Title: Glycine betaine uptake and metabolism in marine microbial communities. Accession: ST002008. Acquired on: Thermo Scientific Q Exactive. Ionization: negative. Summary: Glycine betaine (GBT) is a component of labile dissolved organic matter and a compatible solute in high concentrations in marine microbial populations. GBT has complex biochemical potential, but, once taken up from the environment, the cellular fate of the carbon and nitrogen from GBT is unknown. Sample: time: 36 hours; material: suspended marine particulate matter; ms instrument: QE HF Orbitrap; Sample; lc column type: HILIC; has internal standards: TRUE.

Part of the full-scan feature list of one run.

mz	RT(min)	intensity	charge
63.9912	4.60	1.8e5	-
122.0349	4.60	1.8e5	-
178.0264	4.60	1.3e5	-
112.9981	4.60	1.0e5	-
161.9127	4.62	1.1e5	-
63.9994	4.63	1.8e5	-
207.9447	4.63	1.4e5	-
110.0348	4.65	1.9e5	-
120.0556	4.66	4.4e5	-
157.0511	4.66	2.9e5	-
154.0865	4.68	1.6e5	-
114.9351	4.70	6.0e5	-
115.0389	4.70	2.2e5	-
117.0182	4.70	1.1e5	-
146.0237	4.70	1.1e5	-
60.9567	4.74	3.0e5	-
357.0619	4.76	1.4e5	-
297.1526	4.77	9.5e4	-
129.0597	4.77	8.4e4	-
228.0188	4.79	2.2e5	-
138.0662	4.79	2.1e5	-
141.0006	4.79	9.9e4	-
157.0115	4.82	9.2e4	-
150.0664	4.84	3.0e5	-
65.9972	4.84	2.5e5	-
92.0242	4.85	4.3e5	-
105.0447	4.85	4.1e5	-
123.0553	4.85	3.9e5	-
163.0616	4.85	3.0e5	-
124.0505	4.85	2.7e5	-
114.9351	4.87	5.1e5	-
96.0079	4.87	1.1e5	-
61.0170	4.88	2.2e5	-
72.0079	4.88	1.2e5	-
129.0911	4.90	1.3e5	-
60.9667	4.92	2.8e5	-
239.1399	4.93	1.7e5	-
92.0494	4.93	1.2e5	-
68.0130	4.96	2.2e5	-
61.0269	4.98	2.8e5	-
228.0204	4.98	1.3e5	-
194.0755	4.98	1.2e5	-
74.9895	4.99	2.3e5	-
111.0552	5.01	2.1e5	-
76.9688	5.01	1.8e5	-
112.9981	5.03	1.1e5	-
336.3273	5.07	1.4e5	-
228.0161	5.09	1.9e5	-
61.0038	5.09	1.9e5	-
180.9573	5.12	1.5e5	-
239.1399	5.12	1.2e5	-
147.0666	5.14	1.8e5	-
99.0188	5.14	1.4e5	-
157.0511	5.14	1.3e5	-
132.0556	5.15	5.5e5	-
61.0270	5.15	3.2e5	-
228.9316	5.15	2.7e5	-
171.0667	5.15	2.0e5	-
138.0662	5.17	1.5e5	-
114.0185	5.17	1.2e5	-
146.0238	5.17	1.1e5	-
112.9981	5.21	1.2e5	-
60.7633	5.21	1.2e5	-
166.9566	5.21	1.0e5	-
207.0871	5.21	8.7e4	-
283.6371	5.21	7.6e4	-
96.0080	5.23	9.4e4	-
154.0865	5.25	1.5e5	-
281.2486	5.25	9.1e4	-
114.9351	5.26	5.9e5	-
60.9669	5.29	2.1e5	-
61.9981	5.31	2.3e5	-
148.0506	5.31	2.0e5	-
227.2014	5.31	1.7e5	-
63.9994	5.31	1.6e5	-
162.0665	5.31	9.4e4	-
111.0552	5.32	1.4e5	-
135.0495	5.32	1.3e5	-
100.0393	5.32	9.9e4	-
294.9036	5.34	1.2e5	-
99.9246	5.34	1.1e5	-
82.0398	5.37	4.9e5	-
180.0935	5.37	4.5e5	-
61.0169	5.38	2.2e5	-
325.1844	5.38	1.4e5	-
261.0963	5.40	2.5e5	-
140.9646	5.40	9.3e4	-
92.0494	5.42	1.1e5	-
82.0398	5.46	5.5e5	-
107.0433	5.46	2.8e5	-
159.0668	5.46	2.6e5	-
228.0128	5.46	2.1e5	-
124.0505	5.46	2.0e5	-
157.0510	5.46	1.8e5	-
186.0779	5.46	1.7e5	-
131.0353	5.46	1.6e5	-
283.6375	5.46	8.0e4	-
178.0804	5.48	2.2e5	-
199.0365	5.48	1.4e5	-
163.0617	5.49	2.7e5	-
150.0664	5.49	2.3e5	-
103.9978	5.49	1.2e5	-
235.9664	5.49	1.1e5	-
311.1690	5.51	1.8e5	-
80.9156	5.51	1.1e5	-
135.0434	5.51	9.7e4	-
87.0076	5.51	8.9e4	-
60.9566	5.52	3.6e5	-
194.9053	5.52	1.7e5	-
61.0082	5.52	1.4e5	-
294.9040	5.52	9.7e4	-
154.0864	5.54	1.4e5	-
180.0894	5.55	1.9e5	-
135.0965	5.55	1.5e5	-
105.9348	5.55	9.8e4	-
60.9668	5.58	2.1e5	-
115.0389	5.58	1.1e5	-
281.2486	5.62	9.2e4	-
95.9830	5.63	1.6e5	-
114.9351	5.65	6.2e5	-
214.0804	5.65	1.6e5	-
90.9701	5.65	1.2e5	-
146.9651	5.65	1.0e5	-
100.0392	5.66	8.9e4	-
61.0269	5.68	3.0e5	-
114.0185	5.69	1.7e5	-
166.9567	5.69	9.6e4	-
132.0556	5.71	5.6e5	-
91.0290	5.71	5.1e5	-
118.0400	5.71	2.3e5	-
171.0666	5.71	2.0e5	-
65.0133	5.73	5.4e5	-
107.0240	5.73	1.8e5	-
61.0273	5.74	2.6e5	-
239.1399	5.77	1.5e5	-
138.0187	5.79	1.0e5	-
130.0400	5.80	5.8e5	-
82.0286	5.80	5.8e5	-
148.0507	5.80	5.7e5	-
131.0353	5.80	5.7e5	-
105.0446	5.80	5.5e5	-
157.0511	5.80	5.3e5	-
163.0616	5.80	5.2e5	-
121.0508	5.80	5.1e5	-
123.0552	5.80	5.1e5	-
110.0348	5.80	4.9e5	-
81.0445	5.80	4.6e5	-
118.0399	5.80	4.6e5	-
150.0664	5.80	3.9e5	-
147.0666	5.80	3.8e5	-
61.0168	5.80	2.8e5	-
177.0774	5.80	2.7e5	-
189.0775	5.80	2.2e5	-
144.0557	5.80	1.8e5	-
60.9667	5.82	1.6e5	-
63.9994	5.83	1.7e5	-
115.0389	5.83	1.3e5	-
146.0238	5.83	1.2e5	-
141.0004	5.88	1.3e5	-
114.9351	5.90	5.2e5	-
138.0663	5.90	1.4e5	-
112.9845	5.90	1.2e5	-
283.6373	5.90	7.7e4	-
311.1690	5.91	1.9e5	-
214.0802	5.91	1.8e5	-
210.0590	5.93	2.1e5	-
125.8989	5.93	7.0e4	-
135.0655	5.96	1.6e5	-
60.9764	5.96	1.4e5	-
95.9830	5.98	2.0e5	-
243.0621	5.98	1.5e5	-
129.0911	5.98	1.3e5	-
194.9052	5.98	1.0e5	-
95.9790	5.99	1.3e5	-
336.3274	6.01	1.3e5	-
60.9668	6.02	2.4e5	-
164.0345	6.04	2.2e5	-
306.0578	6.04	9.5e4	-
61.0170	6.05	1.7e5	-
111.0188	6.07	2.9e5	-
141.0003	6.08	9.7e4	-
166.9566	6.08	8.7e4	-
68.0130	6.11	1.8e5	-
146.0237	6.11	1.2e5	-
114.9351	6.13	5.5e5	-
117.0182	6.13	1.1e5	-
60.9565	6.14	3.1e5	-
61.0269	6.19	2.6e5	-
61.0051	6.21	1.6e5	-
336.3276	6.21	1.2e5	-
61.0032	6.22	3.1e5	-
90.9701	6.22	1.7e5	-
61.0169	6.22	1.5e5	-
228.0063	6.22	1.4e5	-
180.9573	6.22	1.1e5	-
154.0865	6.24	1.6e5	-
145.0510	6.25	6.1e5	-
92.0242	6.25	5.8e5	-
82.0286	6.25	4.7e5	-
121.0508	6.25	3.6e5	-
130.0400	6.25	3.6e5	-
136.0506	6.25	3.5e5	-
111.0552	6.25	3.3e5	-
99.0188	6.25	2.3e5	-
110.0348	6.25	2.1e5	-
61.0059	6.27	1.4e5	-
325.1842	6.27	1.4e5	-
138.0663	6.28	1.8e5	-
281.9974	6.28	1.5e5	-
216.0250	6.28	1.4e5	-
107.0240	6.28	1.3e5	-
321.9894	6.28	1.3e5	-
60.9779	6.30	1.4e5	-
61.0269	6.31	3.2e5	-
175.0618	6.31	1.2e5	-
166.9567	6.33	9.1e4	-
92.0494	6.35	1.6e5	-
125.0345	6.35	9.7e4	-
105.9347	6.38	8.3e4	-
105.0446	6.39	2.6e5	-
186.0779	6.39	2.2e5	-
122.0348	6.39	1.7e5	-
147.0667	6.39	1.5e5	-
146.9650	6.39	7.1e4	-
227.2014	6.41	1.3e5	-
114.9350	6.42	4.9e5	-
560.8764	6.42	1.1e5	-
60.9668	6.44	2.7e5	-
96.0079	6.44	1.1e5	-
63.9994	6.45	1.5e5	-
120.0556	6.47	3.2e5	-
118.0400	6.47	3.1e5	-
198.0780	6.47	1.6e5	-
146.0714	6.47	1.2e5	-
228.0041	6.48	1.5e5	-
194.9053	6.48	9.6e4	-
152.0014	6.53	1.6e5	-
114.9351	6.55	5.1e5	-
146.9651	6.55	1.2e5	-
61.0270	6.59	3.0e5	-
193.0501	6.59	1.8e5	-
228.9316	6.61	3.0e5	-
294.9038	6.61	1.7e5	-
92.0242	6.63	3.6e5	-
157.0511	6.63	2.8e5	-
65.0133	6.63	2.8e5	-
133.0509	6.63	2.6e5	-
159.0667	6.63	2.4e5	-
175.0617	6.63	1.4e5	-
141.0003	6.63	9.7e4	-
122.9664	6.64	2.0e5	-
138.0187	6.64	1.0e5	-
63.9994	6.66	1.7e5	-
311.1689	6.66	1.3e5	-
112.9845	6.66	1.1e5	-
162.9592	6.67	2.8e5	-
102.0549	6.67	1.4e5	-
140.9647	6.67	9.9e4	-
166.9566	6.70	2.1e5	-
60.9797	6.72	6.1e5	-
60.9738	6.73	1.3e5	-
76.9688	6.75	2.0e5	-
180.9573	6.77	1.6e5	-
80.9155	6.77	1.2e5	-
114.9351	6.78	5.8e5	-
129.0910	6.78	1.1e5	-
188.9388	6.80	2.7e5	-
560.8757	6.81	8.9e4	-
118.0399	6.83	1.7e5	-
164.0709	6.88	2.4e5	-
114.9350	6.89	5.1e5	-
228.0026	6.89	2.1e5	-
154.0865	6.89	1.4e5	-
194.9052	6.89	1.2e5	-
246.9298	6.91	1.3e5	-
105.9348	6.91	1.3e5	-
60.9822	6.92	6.1e5	-
172.1212	6.92	9.8e4	-
61.0043	6.94	4.0e5	-
126.9964	6.94	1.8e5	-
146.9651	6.94	1.2e5	-
114.9351	6.96	4.7e5	-
171.0667	6.96	2.5e5	-
99.0188	6.96	2.3e5	-
138.0662	6.96	2.2e5	-
65.9972	6.96	1.8e5	-
157.0511	6.96	1.7e5	-
91.0290	6.97	6.1e5	-
82.0398	6.97	5.9e5	-
145.0510	6.97	5.5e5	-
92.0242	6.97	4.5e5	-
65.0133	6.97	4.0e5	-
121.0508	6.97	3.6e5	-
123.0553	6.97	3.5e5	-
68.0130	6.97	3.2e5	-
163.0614	6.97	3.0e5	-
122.0348	6.97	2.6e5	-
147.0667	6.97	2.4e5	-
124.0505	6.97	2.3e5	-
133.0509	6.97	2.3e5	-
186.0778	6.97	2.2e5	-
110.0348	6.97	2.2e5	-
159.0666	6.97	2.2e5	-
61.0051	6.97	2.1e5	-
325.1847	6.97	9.2e4	-
63.9994	6.99	1.5e5	-
213.0733	7.00	1.6e5	-
114.0185	7.00	1.5e5	-
126.9967	7.02	4.0e5	-
228.0055	7.07	1.9e5	-
61.9911	7.07	1.2e5	-
138.0186	7.07	9.6e4	-
239.1400	7.08	1.3e5	-
166.9566	7.10	7.7e4	-
114.9350	7.13	4.3e5	-
60.9566	7.13	3.0e5	-
61.9985	7.13	1.6e5	-
157.0115	7.13	9.2e4	-
252.9377	7.14	1.7e5	-
560.8759	7.14	1.4e5	-
227.2014	7.19	1.2e5	-
118.0400	7.21	2.0e5	-
157.0510	7.21	1.4e5	-
141.0004	7.21	9.7e4	-
125.9937	7.22	2.5e5	-
103.9978	7.22	1.4e5	-
122.9747	7.22	1.0e5	-
272.9723	7.24	3.4e5	-
105.9348	7.24	1.4e5	-
101.0233	7.24	7.5e4	-
123.9010	7.25	2.2e5	-
204.9634	7.25	1.3e5	-
208.0612	7.25	7.3e4	-
146.9724	7.27	2.2e5	-
125.9897	7.27	9.3e4	-
95.9790	7.27	9.2e4	-
79.9561	7.29	2.3e5	-
117.9276	7.29	1.8e5	-
165.0185	7.30	3.5e5	-
186.9652	7.30	2.2e5	-
82.0286	7.32	4.7e5	-
138.0662	7.32	2.4e5	-
99.0188	7.32	2.3e5	-
95.0239	7.32	1.8e5	-
173.0824	7.32	1.2e5	-
229.1444	7.32	7.8e4	-
65.0133	7.33	4.8e5	-
154.0866	7.33	1.2e5	-
82.0398	7.35	5.7e5	-
92.0242	7.35	4.0e5	-
134.0350	7.35	3.1e5	-
186.0779	7.35	2.6e5	-
61.0168	7.35	1.2e5	-
114.9351	7.36	4.3e5	-
209.9686	7.36	2.1e5	-
102.0548	7.36	1.1e5	-
126.9861	7.38	4.7e5	-
106.9797	7.38	2.1e5	-
61.0105	7.38	1.7e5	-
144.9567	7.42	2.0e5	-
292.9303	7.42	8.4e4	-
100.0393	7.42	8.1e4	-
80.0105	7.44	2.0e5	-
115.0327	7.44	1.2e5	-
140.9646	7.44	9.5e4	-
114.9350	7.45	3.7e5	-
155.0010	7.45	1.4e5	-
239.1399	7.45	1.0e5	-
115.0389	7.47	1.5e5	-
95.9789	7.47	9.7e4	-
228.9317	7.49	1.4e5	-
96.0080	7.49	9.0e4	-
60.8697	7.50	5.7e5	-
61.0094	7.50	1.7e5	-
107.0433	7.52	2.4e5	-
63.9994	7.53	1.3e5	-
130.0400	7.56	3.4e5	-
60.9751	7.56	1.3e5	-
228.8973	7.58	1.3e5	-
129.0911	7.58	1.2e5	-
235.9113	7.61	2.1e5	-
137.0346	7.61	9.4e4	-
171.0668	7.62	3.1e5	-
286.7312	7.62	1.7e5	-
226.8992	7.62	1.3e5	-
68.0130	7.65	3.4e5	-
81.0446	7.65	2.4e5	-
239.9184	7.65	1.0e5	-
131.0353	7.67	5.1e5	-
92.0242	7.67	4.8e5	-
82.0398	7.67	4.6e5	-
82.0286	7.67	4.5e5	-
134.0350	7.67	4.5e5	-
148.0507	7.67	4.1e5	-
121.0509	7.67	3.6e5	-
133.0510	7.67	3.5e5	-
150.0664	7.67	3.4e5	-
163.0617	7.67	3.4e5	-
136.0506	7.67	3.1e5	-
105.0447	7.67	3.0e5	-
